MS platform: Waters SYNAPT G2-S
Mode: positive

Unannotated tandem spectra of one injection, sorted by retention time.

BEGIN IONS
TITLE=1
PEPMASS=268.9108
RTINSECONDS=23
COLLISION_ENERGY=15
120.088 25
120.955 30
132.906 63
139.997 21
148.921 40
149.909 27
194.909 36
197.968 19
198.931 32
210.881 100
210.887 39
226.251 39
228.874 48
229.888 27
END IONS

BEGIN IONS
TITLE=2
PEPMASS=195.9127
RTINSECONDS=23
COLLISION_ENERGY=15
104.946 11
108.898 25
116.932 12
120.954 29
134.116 13
136.894 10
136.923 14
138.951 11
150.915 13
156.964 14
156.979 100
158.803 20
165.942 31
189.156 39
END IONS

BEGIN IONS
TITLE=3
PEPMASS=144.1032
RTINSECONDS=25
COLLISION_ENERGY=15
103.464 100
END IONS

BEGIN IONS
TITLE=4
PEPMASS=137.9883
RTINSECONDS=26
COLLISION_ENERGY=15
110.632 63
112.728 48
121.653 45
125.468 100
130.847 46
132.637 43
133.505 42
136.129 63
END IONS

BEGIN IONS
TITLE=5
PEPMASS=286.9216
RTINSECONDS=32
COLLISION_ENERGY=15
110.960 54
140.916 63
140.971 33
156.891 38
165.945 36
183.929 33
184.958 64
185.902 33
185.961 43
202.915 54
212.869 48
217.886 40
220.928 33
230.911 100
END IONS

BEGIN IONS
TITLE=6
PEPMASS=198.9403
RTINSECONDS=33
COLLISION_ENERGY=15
108.965 32
112.923 66
124.945 42
124.989 33
135.966 37
140.916 100
142.956 58
152.925 57
153.893 32
157.880 32
162.812 41
169.923 72
172.882 32
183.984 71
END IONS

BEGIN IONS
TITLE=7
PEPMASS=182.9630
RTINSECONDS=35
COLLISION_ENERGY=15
101.877 36
105.018 54
110.931 44
114.954 48
126.973 41
127.974 46
128.991 75
130.152 40
130.859 44
132.130 35
140.918 62
143.952 100
158.157 87
174.895 98
END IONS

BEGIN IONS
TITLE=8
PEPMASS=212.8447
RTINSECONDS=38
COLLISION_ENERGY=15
102.130 53
108.892 47
112.012 83
115.048 81
115.142 57
128.844 51
129.883 85
140.185 48
140.958 57
161.892 65
164.101 100
173.898 57
181.820 64
191.227 49
END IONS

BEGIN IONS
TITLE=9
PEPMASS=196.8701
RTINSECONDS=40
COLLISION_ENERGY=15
101.959 100
END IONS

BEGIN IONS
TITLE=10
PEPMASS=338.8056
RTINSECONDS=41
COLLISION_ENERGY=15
114.067 73
116.074 55
132.067 84
137.038 84
140.066 71
156.081 58
166.085 66
173.028 84
192.077 53
206.980 68
218.165 100
222.996 74
229.118 58
252.065 79
END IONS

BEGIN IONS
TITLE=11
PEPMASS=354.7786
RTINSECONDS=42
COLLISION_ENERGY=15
109.901 43
133.006 43
136.049 43
156.103 66
166.083 49
168.096 100
169.027 62
180.895 49
184.060 49
196.881 70
197.062 66
212.853 83
212.981 60
214.841 94
END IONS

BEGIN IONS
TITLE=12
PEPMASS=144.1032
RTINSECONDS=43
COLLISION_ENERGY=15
102.056 2
144.103 100
END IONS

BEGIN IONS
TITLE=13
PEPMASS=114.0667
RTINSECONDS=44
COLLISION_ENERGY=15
114.067 100
END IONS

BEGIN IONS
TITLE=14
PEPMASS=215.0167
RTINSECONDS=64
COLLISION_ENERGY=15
107.051 33
110.076 40
118.920 100
121.051 24
131.979 21
136.076 68
136.929 17
137.023 17
138.055 64
138.970 17
139.061 19
144.047 17
177.101 19
203.025 39
END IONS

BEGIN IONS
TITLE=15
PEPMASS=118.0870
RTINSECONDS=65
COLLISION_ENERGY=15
102.043 100
END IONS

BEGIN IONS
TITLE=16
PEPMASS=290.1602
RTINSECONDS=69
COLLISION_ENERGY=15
121.994 64
150.912 70
154.034 60
159.968 51
163.958 98
164.964 96
177.062 53
179.058 100
182.967 83
191.954 70
192.957 57
194.975 68
208.019 100
215.916 81
END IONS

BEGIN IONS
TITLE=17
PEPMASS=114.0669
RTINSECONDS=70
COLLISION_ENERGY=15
114.061 95
114.548 100
END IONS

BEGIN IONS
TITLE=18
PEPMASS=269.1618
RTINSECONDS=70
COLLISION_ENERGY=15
110.070 100
120.048 22
120.995 28
124.991 30
150.059 21
150.088 37
150.917 21
152.989 22
156.978 23
158.122 34
158.914 32
186.948 25
189.077 22
190.095 25
END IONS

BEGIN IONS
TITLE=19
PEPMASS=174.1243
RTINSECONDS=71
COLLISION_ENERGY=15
103.058 64
115.052 41
124.937 71
128.051 41
131.058 43
132.045 56
139.069 48
147.867 36
148.053 43
148.079 38
154.145 54
156.067 37
163.109 38
174.124 100
END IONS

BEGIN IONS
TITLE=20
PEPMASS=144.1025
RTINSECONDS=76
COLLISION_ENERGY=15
144.065 27
144.101 100
144.106 20
END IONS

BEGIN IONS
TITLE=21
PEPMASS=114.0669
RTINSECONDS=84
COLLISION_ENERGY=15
113.684 88
114.069 100
END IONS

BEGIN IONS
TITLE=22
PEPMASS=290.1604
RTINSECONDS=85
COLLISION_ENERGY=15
101.062 93
108.962 54
109.027 59
111.965 75
115.054 78
119.051 82
129.055 81
152.005 47
156.042 100
213.073 78
213.081 76
232.910 63
243.090 54
290.160 84
END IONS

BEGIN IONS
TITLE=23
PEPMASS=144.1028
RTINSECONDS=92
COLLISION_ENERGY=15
103.927 10
144.102 100
END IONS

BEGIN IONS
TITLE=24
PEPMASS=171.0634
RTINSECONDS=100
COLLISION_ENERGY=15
103.869 83
109.079 51
112.983 100
118.064 34
126.093 32
130.063 32
132.901 53
133.092 66
137.015 51
144.066 34
159.066 68
END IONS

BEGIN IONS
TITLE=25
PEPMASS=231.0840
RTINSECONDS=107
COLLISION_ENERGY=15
107.050 65
109.065 8
112.115 8
116.054 14
128.062 8
130.039 9
132.067 12
144.103 100
145.106 8
150.059 15
152.071 12
162.071 18
168.062 9
173.081 57
END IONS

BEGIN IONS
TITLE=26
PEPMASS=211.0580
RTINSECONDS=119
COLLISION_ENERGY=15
106.065 65
107.062 68
109.076 45
110.062 47
122.084 45
123.090 61
128.070 74
141.046 45
148.072 60
150.092 61
154.072 65
156.014 65
197.060 100
211.055 69
END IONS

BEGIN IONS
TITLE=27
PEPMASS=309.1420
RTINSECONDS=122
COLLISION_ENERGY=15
115.055 12
123.081 24
147.004 15
153.019 19
171.992 12
180.014 13
185.097 22
198.070 15
213.035 13
223.067 18
266.185 30
292.119 32
293.123 17
309.144 100
END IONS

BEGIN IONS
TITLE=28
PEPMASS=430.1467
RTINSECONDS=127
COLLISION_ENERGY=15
137.060 5
186.022 3
195.071 3
221.029 4
229.062 4
237.089 12
239.095 4
252.100 6
253.179 7
254.115 100
255.117 17
296.124 8
297.048 3
430.149 5
END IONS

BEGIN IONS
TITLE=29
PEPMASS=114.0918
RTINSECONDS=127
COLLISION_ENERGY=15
114.064 47
114.094 47
114.325 100
END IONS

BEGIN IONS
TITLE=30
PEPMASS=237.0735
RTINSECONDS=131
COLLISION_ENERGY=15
121.104 54
124.011 56
126.968 71
129.057 50
129.071 49
138.108 57
163.082 68
165.025 79
170.023 81
191.024 62
209.129 50
211.086 50
212.095 62
237.071 100
END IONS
